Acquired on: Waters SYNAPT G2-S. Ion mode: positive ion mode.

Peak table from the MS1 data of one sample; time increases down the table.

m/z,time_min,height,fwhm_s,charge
197.901,0.24,4.1e2,16,-
313.885,0.43,3.0e2,16,-
110.072,0.62,2.8e3,25,-
144.993,0.62,2.7e3,16,-
142.950,0.70,1.4e3,20,-
130.087,0.76,3.0e3,22,-
110.060,0.76,2.8e3,12,-
218.988,0.76,8.1e2,28,-
156.102,0.84,2.7e3,17,-
204.086,0.84,2.7e3,13,-
322.039,0.84,2.5e3,20,-
123.056,0.84,2.4e3,17,-
143.082,0.84,2.3e3,24,-
186.077,0.84,2.1e3,20,-
217.155,0.84,2.1e3,20,-
146.028,0.84,1.5e3,17,-
332.096,0.84,1.4e3,17,-
158.130,0.84,1.3e3,32,-
156.988,0.90,4.8e2,28,-
356.948,0.98,2.9e3,20,-
451.007,0.98,2.4e3,24,-
328.955,0.98,1.5e3,16,-
261.989,0.98,9.2e2,20,-
145.967,0.98,8.4e2,25,-
173.962,1.04,1.3e3,20,-
230.082,1.04,1.2e3,15,-
363.026,1.04,1.2e3,25,-
124.992,1.04,1.0e3,15,-
272.057,1.04,7.9e2,16,-
199.961,1.04,7.8e2,20,-
242.983,1.04,6.4e2,15,-
332.113,1.04,6.0e2,15,-
295.087,1.04,5.7e2,16,-
384.035,1.04,3.7e2,16,-
389.132,1.10,2.8e3,20,1
197.006,1.10,2.4e3,20,-
383.094,1.10,2.2e3,20,-
349.140,1.10,1.8e3,20,-
222.075,1.10,1.7e3,15,-
157.014,1.10,1.5e3,20,-
